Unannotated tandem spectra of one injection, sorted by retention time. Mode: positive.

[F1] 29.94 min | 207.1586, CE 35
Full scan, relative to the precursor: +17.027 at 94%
89.0098 [22] 133.0661 [41] 145.0729 [28] 151.0850 [100] 189.1524 [8]

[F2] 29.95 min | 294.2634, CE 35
249.0206 [100]

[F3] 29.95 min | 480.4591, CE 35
329.8950 [50] 358.0442 [31] 391.8095 [74] 417.9213 [34] 421.0117 [34] 433.9461 [62] 436.9204 [57] 443.8909 [20] 445.7892 [32] 451.8991 [78] 459.4336 [45] 462.0647 [100] 463.1266 [98]

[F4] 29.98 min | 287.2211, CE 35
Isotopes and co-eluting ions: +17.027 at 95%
112.0450 [6] 121.0261 [6] 124.9551 [7] 129.0463 [6] 135.0609 [20] 149.0296 [25] 174.9584 [50] 187.0406 [12] 188.9407 [21] 197.1381 [13] 198.9241 [54] 208.9615 [8] 212.9327 [7] 222.9426 [43] 225.1548 [60] 226.0871 [12] 227.1699 [26] 241.0099 [31] 251.0768 [6] 263.7377 [16] 269.1929 [100] 270.9182 [19]

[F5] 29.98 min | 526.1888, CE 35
376.4448 [72] 422.9254 [43] 440.7284 [87] 479.9734 [100] 484.2163 [47] 490.0370 [68] 496.9943 [34]

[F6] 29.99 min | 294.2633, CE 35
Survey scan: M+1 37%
249.0270 [100] 276.0785 [5]

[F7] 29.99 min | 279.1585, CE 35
149.0456 [35] 167.0250 [14] 205.0170 [100] 221.0173 [5] 222.9387 [5] 233.0878 [6] 237.7662 [15] 261.1091 [16]

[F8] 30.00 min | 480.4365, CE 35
267.1688 [24] 279.1122 [31] 327.0355 [46] 380.2821 [39] 389.8918 [17] 427.1504 [28] 433.8648 [100] 445.4721 [36] 461.4055 [73] 462.0652 [27] 463.0108 [70]

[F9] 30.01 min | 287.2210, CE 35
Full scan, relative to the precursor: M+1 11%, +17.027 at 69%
115.0864 [11] 124.9972 [27] 151.0597 [10] 160.8422 [10] 173.0666 [10] 174.1554 [9] 174.9664 [100] 177.9286 [9] 182.9880 [10] 187.0741 [24] 188.9846 [14] 199.1994 [31] 212.9185 [11] 222.9490 [34] 224.9443 [59] 227.2547 [15] 230.9339 [25] 242.1162 [15] 259.1830 [19] 264.1743 [11] 270.3010 [37] 280.0062 [49]

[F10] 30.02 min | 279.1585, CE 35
149.0364 [38] 166.9214 [10] 204.8519 [100] 233.0600 [8] 237.8927 [8] 261.1010 [19]

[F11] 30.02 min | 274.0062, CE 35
94.1010 [8] 132.0079 [8] 132.9617 [9] 150.0591 [13] 158.0912 [12] 160.9474 [13] 163.1977 [26] 177.1898 [16] 183.1615 [10] 189.1075 [11] 201.2413 [72] 204.1909 [11] 211.7777 [10] 213.8631 [6] 230.0502 [14] 233.0230 [85] 238.2503 [7] 245.8279 [6] 253.2722 [14] 255.1981 [65] 256.1005 [100] 257.1078 [20]

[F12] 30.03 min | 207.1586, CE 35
89.0227 [19] 132.9995 [48] 145.0572 [27] 151.1064 [100] 189.1800 [10]

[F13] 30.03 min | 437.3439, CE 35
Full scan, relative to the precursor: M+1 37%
151.1926 [5] 261.3062 [4] 315.1992 [4] 391.3573 [42] 392.1739 [100] 419.1564 [9] 421.8017 [5]

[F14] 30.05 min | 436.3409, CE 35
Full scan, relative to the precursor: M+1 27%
148.9980 [4] 390.9359 [100]

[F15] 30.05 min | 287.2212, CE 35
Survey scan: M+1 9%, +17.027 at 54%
100.8561 [8] 109.1079 [6] 111.0381 [8] 149.1668 [13] 163.0438 [9] 175.0416 [12] 184.0366 [10] 186.9219 [31] 189.1417 [16] 198.1070 [10] 199.0670 [21] 223.0740 [15] 225.1030 [37] 227.1599 [7] 229.1603 [16] 231.0046 [10] 241.1642 [15] 246.0229 [36] 256.2097 [8] 258.9723 [7] 260.2218 [12] 269.1611 [100]

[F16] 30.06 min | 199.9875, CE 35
158.9128 [100]

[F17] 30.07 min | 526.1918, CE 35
264.1794 [14] 378.8577 [13] 413.9692 [20] 441.8493 [19] 445.7344 [13] 480.2098 [100] 481.2193 [8] 483.3096 [21] 508.0682 [86] 509.0392 [27]

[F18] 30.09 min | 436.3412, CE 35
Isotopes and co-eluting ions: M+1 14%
390.2334 [7] 391.0651 [100]

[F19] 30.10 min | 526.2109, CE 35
282.9207 [33] 286.1402 [18] 462.0576 [14] 468.3860 [24] 484.3186 [45] 489.9431 [31] 497.7351 [19] 503.3250 [100]

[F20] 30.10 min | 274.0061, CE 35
104.8612 [7] 112.0510 [17] 116.9640 [6] 137.0512 [10] 146.9805 [8] 150.0174 [14] 159.1390 [13] 163.1620 [31] 175.1751 [11] 177.2225 [24] 185.2272 [13] 189.0652 [29] 192.9355 [8] 202.2036 [11] 207.9879 [15] 217.2014 [13] 228.1852 [23] 232.9084 [43] 250.9999 [8] 255.1051 [38] 256.1142 [100]

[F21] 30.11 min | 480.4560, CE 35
280.8479 [17] 321.3975 [12] 323.9195 [20] 335.0465 [32] 371.1107 [16] 389.9357 [20] 392.9580 [100] 405.9126 [16] 407.7691 [25] 409.8526 [23] 418.8214 [31] 424.3143 [29] 435.1588 [32] 436.4775 [16] 443.7713 [16] 453.0226 [21] 461.8740 [50] 463.1807 [52]

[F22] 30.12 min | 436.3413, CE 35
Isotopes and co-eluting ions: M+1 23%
390.3614 [8] 391.0818 [100]

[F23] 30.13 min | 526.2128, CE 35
382.0336 [23] 395.1098 [56] 427.1959 [24] 431.9545 [38] 437.7413 [45] 466.7088 [31] 469.7126 [32] 479.8431 [100] 502.1563 [29]

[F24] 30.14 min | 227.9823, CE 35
186.8876 [100] 209.2231 [11] 210.0850 [8]

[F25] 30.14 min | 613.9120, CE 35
456.8514 [20] 500.1759 [66] 528.8900 [38] 554.3472 [44] 566.7458 [30] 570.2933 [69] 595.4489 [100]

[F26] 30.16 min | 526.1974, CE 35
274.0651 [56] 286.7587 [71] 413.3127 [81] 467.1620 [32] 479.6920 [40] 484.1142 [23] 494.1059 [28] 507.9472 [100]

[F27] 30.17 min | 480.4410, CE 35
265.8127 [19] 304.0468 [41] 341.1959 [13] 366.7880 [34] 371.2802 [20] 393.9500 [13] 403.9528 [24] 438.6946 [100] 445.0162 [17]

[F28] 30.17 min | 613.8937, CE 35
359.3254 [42] 450.1508 [38] 536.3425 [100] 572.7278 [91] 595.3824 [84] 597.5477 [73]

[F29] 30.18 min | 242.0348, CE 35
82.0259 [7] 107.1361 [9] 109.0263 [26] 123.1094 [19] 135.0032 [4] 149.1380 [7] 157.0690 [5] 171.9995 [4] 178.9910 [5] 181.9784 [6] 184.0431 [11] 188.0786 [6] 196.1778 [9] 199.8816 [12] 200.9835 [100] 205.9986 [6] 217.1704 [7] 220.9021 [5] 223.1057 [46] 224.0664 [83] 226.0085 [10]

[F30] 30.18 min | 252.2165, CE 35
189.0303 [5] 207.1408 [100] 210.8743 [36] 228.8076 [8] 234.0060 [19]

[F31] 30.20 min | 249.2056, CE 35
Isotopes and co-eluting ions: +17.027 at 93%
100.9178 [8] 114.8420 [37] 116.9588 [15] 173.1389 [100] 175.0261 [8] 231.0452 [11]

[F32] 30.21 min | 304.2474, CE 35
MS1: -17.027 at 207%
113.1352 [4] 241.1412 [10] 258.1697 [6] 259.1696 [9] 262.9167 [55] 263.7328 [12] 280.8137 [5] 286.1719 [72] 286.8716 [100]

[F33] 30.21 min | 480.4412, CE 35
291.1894 [91] 366.9196 [38] 389.8224 [100] 421.4025 [28] 433.8453 [23] 435.3405 [42] 461.8466 [25] 463.0282 [95]

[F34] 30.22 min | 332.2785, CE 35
126.9800 [7] 177.0771 [11] 226.9590 [4] 253.9610 [15] 255.1477 [8] 287.2781 [14] 290.7027 [25] 292.1212 [8] 296.2305 [8] 305.1685 [7] 313.9095 [100] 314.9755 [25] 317.0217 [6] 328.2304 [6]

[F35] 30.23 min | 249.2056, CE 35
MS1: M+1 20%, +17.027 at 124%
100.9746 [4] 114.9572 [31] 116.9392 [10] 172.9989 [100] 175.0840 [6] 231.0824 [10]

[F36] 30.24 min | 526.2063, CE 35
418.2358 [24] 463.3358 [95] 488.7508 [27] 497.8163 [82] 502.8300 [100] 506.0134 [29]

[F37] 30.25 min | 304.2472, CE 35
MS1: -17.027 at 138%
198.9913 [6] 262.8494 [35] 263.9904 [5] 280.7478 [6] 286.1434 [38] 286.9429 [100]

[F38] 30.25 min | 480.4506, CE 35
261.1273 [7] 267.2166 [8] 352.1484 [23] 399.2198 [22] 416.1401 [9] 417.2812 [30] 434.1591 [44] 435.4478 [21] 436.2508 [12] 439.1225 [12] 443.9735 [22] 445.3620 [9] 457.8228 [10] 461.9219 [100] 462.7661 [21]

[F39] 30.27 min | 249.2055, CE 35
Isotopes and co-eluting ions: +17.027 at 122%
100.8970 [6] 114.9405 [27] 116.8428 [14] 173.0117 [100] 174.9912 [9] 231.1008 [9]

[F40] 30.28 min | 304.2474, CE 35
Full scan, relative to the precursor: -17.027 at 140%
199.1011 [14] 240.9341 [5] 258.1570 [9] 258.9159 [7] 262.8873 [53] 280.6938 [11] 286.1127 [44] 286.8853 [100]

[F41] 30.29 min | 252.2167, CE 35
151.0517 [6] 207.1535 [100] 211.0327 [27] 229.0076 [12] 234.0905 [26]

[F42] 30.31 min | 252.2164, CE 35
150.9883 [5] 207.1252 [100] 210.9299 [34] 224.2506 [5] 228.7867 [7] 234.0720 [26]

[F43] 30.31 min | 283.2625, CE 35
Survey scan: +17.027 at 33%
92.9250 [5] 94.9974 [28] 96.9819 [9] 106.9744 [8] 109.0104 [19] 111.0102 [5] 121.0176 [12] 123.0068 [5] 135.0670 [26] 137.1709 [5] 149.1188 [14] 153.0183 [5] 163.1284 [14] 165.0831 [7] 169.1400 [6] 191.1323 [7] 213.0414 [5] 241.9241 [4] 247.2780 [47] 250.8429 [5] 265.1628 [100] 267.0743 [6]

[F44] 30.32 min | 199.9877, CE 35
158.8666 [100]

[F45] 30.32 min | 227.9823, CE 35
186.8644 [100] 209.0643 [6] 210.0558 [12]

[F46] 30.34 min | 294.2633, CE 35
248.9816 [100]

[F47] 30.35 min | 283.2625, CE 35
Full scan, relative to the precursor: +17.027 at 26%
80.9345 [5] 95.0216 [12] 109.0432 [14] 121.0921 [9] 123.0755 [6] 135.1314 [18] 137.1021 [7] 149.0305 [14] 150.9843 [7] 163.1454 [8] 165.0861 [6] 177.1603 [6] 191.0858 [5] 213.1166 [6] 241.1160 [6] 247.3038 [32] 265.2002 [100] 266.9941 [6]

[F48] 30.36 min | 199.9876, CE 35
158.8010 [100] 182.0780 [4]

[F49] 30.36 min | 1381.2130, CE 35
1335.4781 [100]

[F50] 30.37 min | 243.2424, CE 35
115.9391 [4] 159.1030 [9] 171.1867 [7] 183.1842 [7] 197.0738 [19] 198.1579 [100] 200.9006 [50] 201.8487 [41] 207.1537 [5] 214.9072 [5] 221.9801 [9] 225.1263 [84]

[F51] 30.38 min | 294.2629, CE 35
249.0946 [100]

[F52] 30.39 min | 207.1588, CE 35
89.0206 [24] 119.0225 [4] 133.0679 [50] 144.9861 [29] 151.0654 [100] 189.1102 [7]

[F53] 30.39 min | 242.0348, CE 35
108.9860 [6] 121.0866 [7] 135.9496 [5] 149.0421 [16] 150.1704 [9] 153.1094 [5] 156.8842 [7] 163.1575 [13] 164.2015 [8] 173.1777 [6] 187.1056 [7] 195.9811 [10] 196.9820 [8] 201.0258 [100] 205.2372 [27] 223.2211 [34] 224.1600 [27]

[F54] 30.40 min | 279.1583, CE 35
148.9604 [33] 167.0081 [5] 204.8542 [100] 233.0553 [6] 261.1959 [12]

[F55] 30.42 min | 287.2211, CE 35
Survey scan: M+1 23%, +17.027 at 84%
111.0704 [8] 133.0644 [20] 162.9786 [10] 171.0765 [10] 174.9457 [62] 175.9406 [13] 187.0451 [29] 197.2035 [15] 199.0099 [48] 200.9971 [15] 222.9786 [37] 224.9896 [41] 226.2481 [19] 231.0043 [16] 240.9434 [13] 246.0684 [28] 255.0602 [10] 259.2437 [27] 269.0484 [100] 269.9267 [43] 270.9667 [8] 278.2755 [38]

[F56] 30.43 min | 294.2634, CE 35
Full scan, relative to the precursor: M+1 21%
249.0135 [100] 275.9913 [5]

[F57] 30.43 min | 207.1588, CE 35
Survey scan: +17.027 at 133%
89.0215 [22] 133.0804 [45] 144.9716 [25] 151.0002 [100] 189.1503 [8]

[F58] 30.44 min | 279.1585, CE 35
148.9954 [28] 166.9675 [6] 204.8193 [100] 237.8138 [9] 261.1076 [9]

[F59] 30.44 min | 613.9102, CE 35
358.2590 [46] 359.0014 [34] 465.3107 [28] 497.9615 [100] 539.0007 [19] 555.0434 [21] 569.7084 [23] 572.6629 [13] 577.6672 [47] 596.1829 [64] 596.9326 [25] 603.0287 [26]

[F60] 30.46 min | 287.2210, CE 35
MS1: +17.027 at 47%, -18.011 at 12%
124.9736 [15] 127.0243 [13] 133.0911 [23] 137.1638 [12] 162.8122 [9] 174.9218 [85] 187.0880 [23] 199.0446 [46] 201.9527 [7] 214.9207 [8] 217.0058 [11] 223.0988 [43] 225.0786 [41] 241.1371 [7] 243.7210 [6] 245.1876 [20] 246.8743 [8] 250.7571 [10] 256.1868 [9] 259.2282 [13] 269.1691 [100] 271.1771 [20]

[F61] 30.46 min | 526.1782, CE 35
430.2631 [25] 438.1636 [25] 445.0859 [38] 480.2389 [64] 484.7845 [100] 485.7292 [20] 487.9796 [52] 490.6829 [16] 491.4237 [59] 495.2150 [25] 508.0477 [57]

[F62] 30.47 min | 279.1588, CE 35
148.9956 [30] 166.8689 [5] 204.8247 [100] 233.0386 [4] 237.7607 [12] 261.0646 [11]

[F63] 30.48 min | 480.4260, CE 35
384.1571 [29] 398.9834 [12] 401.1503 [47] 422.3448 [12] 434.8463 [15] 438.9820 [20] 462.2968 [100]

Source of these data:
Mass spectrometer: LTQ-FT (Thermo Fisher Scientific)
Run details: blank injection
Title: LC-MS analysis of parsley
Repository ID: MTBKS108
